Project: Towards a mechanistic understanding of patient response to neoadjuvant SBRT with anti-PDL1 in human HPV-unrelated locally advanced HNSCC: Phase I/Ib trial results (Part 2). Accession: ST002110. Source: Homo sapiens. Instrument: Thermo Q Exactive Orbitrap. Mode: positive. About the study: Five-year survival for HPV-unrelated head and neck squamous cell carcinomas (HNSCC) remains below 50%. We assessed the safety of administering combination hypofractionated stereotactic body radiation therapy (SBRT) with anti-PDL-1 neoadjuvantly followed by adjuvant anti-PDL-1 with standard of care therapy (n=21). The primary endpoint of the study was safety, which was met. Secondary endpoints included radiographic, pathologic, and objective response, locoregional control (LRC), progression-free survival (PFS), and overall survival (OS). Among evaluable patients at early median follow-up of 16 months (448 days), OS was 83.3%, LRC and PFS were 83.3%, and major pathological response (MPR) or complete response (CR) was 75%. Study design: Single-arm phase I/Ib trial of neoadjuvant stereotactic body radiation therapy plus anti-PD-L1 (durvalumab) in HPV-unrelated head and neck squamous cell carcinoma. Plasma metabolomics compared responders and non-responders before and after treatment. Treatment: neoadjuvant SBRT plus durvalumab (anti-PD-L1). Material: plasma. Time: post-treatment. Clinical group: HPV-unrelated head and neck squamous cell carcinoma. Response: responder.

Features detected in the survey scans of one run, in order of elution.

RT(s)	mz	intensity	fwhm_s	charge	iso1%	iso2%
140	811.602	5.6e4	2	-	-	-
140	219.872	3.7e4	3	-	-	-
140	186.008	3.6e4	2	-	-	-
140	226.951	3.3e4	5	-	-	-
140	822.505	3.1e4	5	-	-	-
140	133.960	2.5e4	8	-	-	-
140	104.952	2.3e4	6	-	-	-
140	132.003	2.1e4	18	-	-	-
140	526.291	1.9e4	4	-	-	-
140	123.971	1.8e4	3	-	-	-
140	762.590	1.6e4	3	-	-	-
140	127.953	1.3e4	6	-	-	-
140	90.977	7.4e4	8	-	-	-
140	144.837	2.8e4	8	-	-	-
140	144.941	2.7e4	7	-	-	-
140	254.907	1.8e4	7	-	-	-
140	188.007	1.8e4	3	-	-	-
142	145.040	2.6e4	9	-	-	-
142	171.993	1.8e4	3	-	-	-
142	244.878	1.1e4	2	-	-	-
142	233.914	9.3e3	4	-	-	-
142	266.891	7.8e3	2	-	-	-
142	212.969	1.0e4	5	-	-	-
143	185.114	1.5e4	6	-	-	-
143	522.356	1.2e4	5	-	-	-
144	80.948	1.7e5	15	-	-	-
144	90.977	8.6e4	7	-	-	-
144	810.599	7.5e4	3	-	-	-
144	502.292	6.1e4	3	1	36	-
144	82.945	5.7e4	13	-	-	-
144	812.613	3.5e4	2	1	37	-
144	524.274	3.5e4	2	-	-	-
144	832.582	3.4e4	1	-	-	-
144	104.107	3.3e4	2	-	-	-
144	158.964	2.9e4	4	-	-	-
144	148.987	2.7e4	7	-	-	-
144	145.127	2.6e4	5	-	-	-
144	144.943	2.1e4	4	-	-	-
144	144.934	2.0e4	6	-	-	-
144	478.292	1.9e4	3	-	-	-
144	86.096	1.8e4	4	-	-	-
144	144.940	1.7e4	3	-	-	-
144	122.096	1.6e4	6	-	-	-
144	203.933	1.1e4	7	-	-	-
144	103.131	1.1e4	4	-	-	-
144	850.518	9.6e3	4	-	-	-
144	223.867	8.0e3	6	-	-	-
144	145.032	1.4e4	9	-	-	-
145	352.357	4.4e4	4	-	-	-
145	161.914	1.4e4	4	-	-	-
145	136.112	1.2e4	3	-	-	-
145	518.321	1.2e4	11	-	-	-
145	732.608	1.2e4	11	-	-	-
145	180.844	7.4e3	2	-	-	-
146	322.295	7.7e3	1	-	-	-
146	833.585	1.1e4	6	-	-	-
146	510.354	7.2e3	7	-	-	-
147	769.592	9.7e3	2	-	-	-
147	84.057	1.1e4	7	-	-	-
148	138.906	1.4e4	19	-	-	-
148	526.292	5.2e3	2	-	-	-
148	121.966	6.8e4	12	-	-	-
148	144.935	1.2e4	6	-	-	-
148	304.299	1.6e4	6	-	-	-
148	148.987	1.2e4	7	-	-	-
148	781.554	1.2e4	5	-	-	-
148	144.838	1.1e4	4	-	-	-
148	145.023	1.0e4	3	-	-	-
148	786.655	8.0e3	5	-	-	-
148	705.586	6.8e3	6	-	-	-
148	75.100	6.2e3	4	-	-	-
149	81.045	7.5e4	2	-	-	-
149	113.071	7.5e4	2	-	-	-
149	95.060	2.9e4	2	-	-	-
149	144.923	1.1e4	4	-	-	-
149	76.039	8.7e3	2	-	-	-
150	478.292	7.3e4	5	-	-	-
150	84.057	1.3e4	13	-	-	-
150	360.323	7.6e3	3	-	-	-
150	501.278	6.8e3	5	-	-	-
150	258.279	5.4e3	18	-	-	-
150	764.521	4.9e3	4	-	-	-
151	84.064	7.8e4	20	-	-	-
151	500.274	3.3e4	5	-	-	-
151	479.295	2.2e4	5	-	-	-
151	542.324	1.8e4	4	-	-	-
151	186.981	1.7e4	21	-	-	-
151	132.035	1.2e4	5	-	-	-
151	814.686	1.2e4	9	-	-	-
151	836.613	1.0e4	5	-	-	-
151	724.527	8.8e3	6	-	-	-
151	217.104	8.2e3	3	-	-	-
151	840.523	7.7e3	13	-	-	-
151	796.581	7.4e3	4	-	-	-
151	564.305	6.6e3	3	-	-	-
151	835.663	5.9e3	10	-	-	-
151	176.952	5.4e3	17	-	-	-
151	751.544	5.2e3	3	-	-	-
151	740.521	4.8e3	4	-	-	-
153	144.942	6.1e3	9	-	-	-
